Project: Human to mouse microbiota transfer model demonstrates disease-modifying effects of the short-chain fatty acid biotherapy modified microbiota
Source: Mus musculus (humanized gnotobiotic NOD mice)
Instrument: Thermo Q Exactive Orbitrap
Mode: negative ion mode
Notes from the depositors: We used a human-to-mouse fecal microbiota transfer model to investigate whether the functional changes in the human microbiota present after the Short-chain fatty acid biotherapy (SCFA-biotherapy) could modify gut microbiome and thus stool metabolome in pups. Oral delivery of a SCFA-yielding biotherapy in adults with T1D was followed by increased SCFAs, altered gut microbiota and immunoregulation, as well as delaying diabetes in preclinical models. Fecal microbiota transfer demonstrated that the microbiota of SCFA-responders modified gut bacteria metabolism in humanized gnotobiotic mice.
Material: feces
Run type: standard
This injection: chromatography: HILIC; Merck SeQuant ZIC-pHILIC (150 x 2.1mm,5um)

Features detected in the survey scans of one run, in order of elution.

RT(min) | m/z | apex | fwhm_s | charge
5.01 | 431.1099 | 1.8e5 | 4 | -
5.01 | 297.1342 | 1.7e5 | 6 | -
5.01 | 163.0215 | 1.7e5 | 7 | -
5.01 | 446.1137 | 1.6e5 | 5 | -
5.01 | 162.0559 | 1.3e5 | 30 | -
5.01 | 283.1187 | 1.0e5 | 14 | -
5.01 | 87.0450 | 9.2e4 | 49 | -
5.01 | 237.0621 | 8.7e4 | 9 | -
5.01 | 127.0400 | 5.7e4 | 16 | -
5.03 | 116.9284 | 1.7e5 | 3 | -
5.03 | 128.0352 | 1.2e5 | 20 | -
5.03 | 149.0385 | 9.7e4 | 7 | -
5.03 | 111.0451 | 7.5e4 | 6 | -
5.04 | 273.0910 | 2.1e5 | 23 | -
5.04 | 90.9712 | 1.9e5 | 61 | -
5.04 | 151.0666 | 8.8e4 | 9 | -
5.04 | 142.9170 | 8.4e4 | 9 | -
5.04 | 170.0822 | 7.0e4 | 7 | -
5.04 | 122.0267 | 6.4e4 | 6 | -
5.06 | 288.1561 | 1.2e5 | 16 | -
5.06 | 101.9889 | 5.9e4 | 6 | -
5.07 | 142.0508 | 8.1e4 | 19 | -
5.09 | 250.0363 | 9.3e4 | 14 | -
5.09 | 156.0666 | 7.9e4 | 6 | -
5.09 | 94.9835 | 7.0e4 | 8 | -
5.10 | 429.9391 | 5.8e4 | 8 | -
5.12 | 222.9148 | 1.9e5 | 70 | -
5.12 | 256.0975 | 1.5e5 | 23 | -
5.12 | 312.0112 | 1.0e5 | 10 | -
5.12 | 289.0982 | 8.9e4 | 28 | -
5.12 | 182.9311 | 8.8e4 | 18 | -
5.12 | 352.8639 | 7.8e4 | 11 | -
5.12 | 189.9425 | 7.3e4 | 6 | -
5.12 | 350.0778 | 6.7e4 | 9 | -
5.14 | 612.7942 | 1.4e5 | 13 | -
5.14 | 112.9767 | 9.4e4 | 6 | -
5.15 | 204.1139 | 1.7e5 | 28 | -
5.15 | 347.8853 | 1.2e5 | 8 | -
5.15 | 484.8488 | 9.1e4 | 9 | -
5.15 | 1116.0860 | 7.8e4 | 9 | -
5.15 | 375.9281 | 6.6e4 | 8 | -
5.17 | 180.9259 | 1.2e5 | 18 | -
5.17 | 323.9746 | 9.0e4 | 13 | -
5.17 | 522.8050 | 8.4e4 | 12 | -
5.18 | 96.9772 | 1.0e5 | 33 | -
5.18 | 280.0103 | 1.0e5 | 26 | -
5.20 | 123.0335 | 1.9e5 | 21 | -
5.20 | 328.8791 | 1.7e5 | 13 | -
5.20 | 288.0857 | 1.5e5 | 18 | -
5.20 | 172.0154 | 1.2e5 | 10 | -
5.20 | 193.1080 | 1.1e5 | 18 | -
5.20 | 103.9988 | 9.5e4 | 22 | -
5.20 | 333.1240 | 7.6e4 | 5 | -
5.21 | 394.8507 | 1.3e5 | 6 | -
5.21 | 121.0648 | 7.4e4 | 19 | -
5.21 | 145.0868 | 5.7e4 | 6 | -
5.23 | 149.9865 | 2.1e5 | 23 | -
5.23 | 335.9357 | 1.1e5 | 18 | -
5.23 | 229.9716 | 1.0e5 | 21 | -
5.23 | 196.0098 | 7.1e4 | 8 | -
5.24 | 156.9429 | 2.2e5 | 23 | -
5.24 | 262.9071 | 1.0e5 | 18 | -
5.24 | 138.9413 | 1.0e5 | 21 | -
5.24 | 92.0654 | 8.2e4 | 30 | -
5.27 | 153.0556 | 2.0e5 | 54 | -
5.27 | 144.0651 | 1.5e5 | 18 | -
5.27 | 151.0599 | 1.3e5 | 10 | -
5.27 | 146.0520 | 1.1e5 | 18 | -
5.27 | 185.0818 | 1.0e5 | 6 | -
5.27 | 126.9049 | 1.0e5 | 37 | -
5.29 | 139.9754 | 1.4e5 | 43 | -
5.29 | 207.9448 | 1.1e5 | 80 | -
5.29 | 168.0500 | 1.1e5 | 27 | -
5.29 | 112.9717 | 8.7e4 | 6 | -
5.30 | 168.0302 | 1.2e5 | 27 | -
5.30 | 118.1496 | 9.6e4 | 15 | -
5.32 | 258.0029 | 1.8e5 | 25 | -
5.32 | 159.0298 | 1.4e5 | 24 | -
5.32 | 196.0378 | 9.8e4 | 12 | -
5.32 | 348.9717 | 7.5e4 | 12 | -
5.34 | 144.0249 | 1.4e5 | 12 | -
5.34 | 100.9821 | 1.1e5 | 19 | -
5.34 | 122.8980 | 1.0e5 | 18 | -
5.34 | 188.9305 | 7.8e4 | 10 | -
5.35 | 145.0429 | 1.2e5 | 18 | -
5.35 | 348.0721 | 1.1e5 | 22 | -
5.35 | 354.0270 | 1.1e5 | 9 | -
5.37 | 146.0246 | 2.1e5 | 32 | -
5.37 | 305.0223 | 1.5e5 | 17 | -
5.37 | 268.0369 | 1.4e5 | 29 | -
5.37 | 198.0325 | 1.0e5 | 27 | -
5.38 | 575.0736 | 1.9e5 | 29 | 1
5.38 | 180.0412 | 1.3e5 | 19 | -
5.38 | 121.0150 | 1.2e5 | 5 | -
5.40 | 350.9681 | 7.5e4 | 6 | -
5.41 | 378.8850 | 1.1e5 | 6 | -
5.43 | 238.1085 | 1.1e5 | 22 | -
5.43 | 189.9426 | 6.3e4 | 6 | -
5.44 | 105.0343 | 1.3e5 | 35 | -
5.44 | 353.0071 | 1.2e5 | 38 | -
5.44 | 182.9313 | 1.0e5 | 110 | -
5.46 | 394.8518 | 1.3e5 | 47 | -
5.46 | 233.1546 | 7.6e4 | 9 | -
5.47 | 131.0590 | 1.6e5 | 20 | -
5.47 | 292.0305 | 1.1e5 | 12 | -
5.49 | 134.0189 | 1.7e5 | 8 | -
5.49 | 180.9261 | 1.3e5 | 128 | -
5.49 | 603.0951 | 1.2e5 | 30 | -
5.49 | 334.0466 | 9.9e4 | 30 | -
5.49 | 98.0672 | 6.6e4 | 22 | -
5.50 | 173.0079 | 6.9e4 | 7 | -
5.52 | 268.9815 | 1.1e5 | 15 | -
5.52 | 146.9657 | 8.1e4 | 6 | -
5.52 | 577.0733 | 6.5e4 | 12 | -
5.54 | 117.0299 | 1.3e5 | 38 | -
5.54 | 356.9036 | 9.7e4 | 152 | -
5.54 | 116.9285 | 8.1e4 | 39 | -
5.54 | 205.1598 | 8.1e4 | 79 | -
5.55 | 131.0884 | 1.9e5 | 27 | -
5.55 | 133.0754 | 1.9e5 | 26 | -
5.55 | 131.0514 | 1.4e5 | 8 | -
5.55 | 138.9412 | 7.6e4 | 10 | -
5.57 | 96.9773 | 1.1e5 | 34 | -
5.60 | 234.0769 | 1.4e5 | 25 | -
5.61 | 379.8810 | 8.3e4 | 71 | -
5.61 | 102.0640 | 7.3e4 | 20 | -
5.61 | 309.0377 | 7.1e4 | 7 | -
5.63 | 91.0296 | 2.0e5 | 6 | -
5.63 | 262.9072 | 1.2e5 | 38 | -
5.63 | 186.1134 | 1.1e5 | 26 | -
5.63 | 145.9834 | 1.1e5 | 20 | -
5.63 | 121.0406 | 6.6e4 | 6 | -
5.63 | 93.0261 | 6.5e4 | 34 | -
5.64 | 313.9086 | 9.1e4 | 12 | -
5.64 | 440.8863 | 9.1e4 | 43 | -
5.64 | 562.7973 | 7.0e4 | 49 | -
5.64 | 91.0551 | 5.8e4 | 27 | -
5.66 | 235.1702 | 1.0e5 | 127 | -
5.67 | 431.0974 | 1.7e5 | 34 | -
5.67 | 500.8195 | 1.4e5 | 28 | -
5.67 | 335.8995 | 7.8e4 | 19 | -
5.69 | 131.0812 | 2.0e5 | 18 | -
5.69 | 348.0723 | 7.0e4 | 20 | -
5.69 | 273.9165 | 6.6e4 | 33 | -
5.69 | 110.9579 | 6.4e4 | 16 | -
5.69 | 149.0723 | 5.0e4 | 15 | -
5.70 | 291.8950 | 7.4e4 | 32 | -
5.74 | 149.0080 | 1.8e5 | 27 | -
5.74 | 131.0578 | 1.1e5 | 6 | -
5.74 | 434.8435 | 6.8e4 | 30 | -
5.74 | 100.9888 | 3.9e4 | 5 | -
5.75 | 95.9800 | 1.3e5 | 32 | -
5.75 | 98.0246 | 4.8e4 | 21 | -
5.77 | 91.0158 | 7.8e4 | 8 | -
5.78 | 127.8972 | 2.0e5 | 37 | -
5.78 | 148.0402 | 1.3e5 | 34 | -
5.78 | 628.7691 | 7.1e4 | 39 | -
5.78 | 432.1004 | 5.1e4 | 15 | -
5.78 | 292.0303 | 3.8e4 | 6 | -
5.80 | 138.9413 | 8.1e4 | 74 | -
5.81 | 187.0975 | 4.9e4 | 8 | -
5.83 | 216.8303 | 1.0e5 | 25 | -
5.83 | 408.8543 | 5.8e4 | 25 | -
5.83 | 142.9171 | 5.2e4 | 31 | -
5.83 | 419.8735 | 4.8e4 | 40 | -
5.83 | 590.8135 | 3.9e4 | 7 | -
5.84 | 166.9834 | 7.5e4 | 31 | -
5.84 | 188.9308 | 4.9e4 | 8 | -
5.84 | 124.0013 | 4.6e4 | 21 | -
5.84 | 458.8286 | 4.3e4 | 28 | -
5.84 | 203.8688 | 4.3e4 | 32 | -
5.84 | 375.8687 | 4.3e4 | 12 | -
5.84 | 134.9732 | 3.8e4 | 34 | -
5.86 | 378.8854 | 1.1e5 | 39 | -
5.86 | 313.9094 | 7.9e4 | 41 | -
5.86 | 313.0784 | 3.6e4 | 29 | -
5.86 | 168.0304 | 3.5e4 | 19 | -
5.88 | 189.9428 | 8.1e4 | 15 | -
5.88 | 205.8322 | 6.0e4 | 25 | -
5.88 | 432.8148 | 4.3e4 | 41 | -
5.88 | 418.8410 | 3.8e4 | 8 | -
5.89 | 170.0823 | 4.6e4 | 22 | -
5.91 | 134.8652 | 1.9e5 | 36 | -
5.91 | 483.9468 | 5.6e4 | 30 | -
5.91 | 121.0184 | 3.8e4 | 23 | -
5.92 | 132.8678 | 2.1e5 | 33 | -
5.92 | 105.9359 | 1.6e5 | 34 | -
5.92 | 395.8551 | 4.6e4 | 10 | -
5.94 | 221.8006 | 6.9e4 | 29 | -
5.94 | 606.7844 | 3.5e4 | 14 | -
5.94 | 149.0819 | 3.4e4 | 24 | -
5.95 | 212.8346 | 2.2e5 | 29 | -
5.95 | 223.7979 | 1.1e5 | 25 | -
5.95 | 85.9995 | 8.3e4 | 37 | -
5.95 | 136.8627 | 7.8e4 | 31 | -
5.95 | 91.0266 | 4.9e4 | 9 | -
5.95 | 203.8345 | 3.8e4 | 19 | -
5.97 | 93.0012 | 2.2e5 | 44 | -
5.97 | 107.9340 | 7.7e4 | 30 | -
5.97 | 178.8154 | 4.7e4 | 16 | -
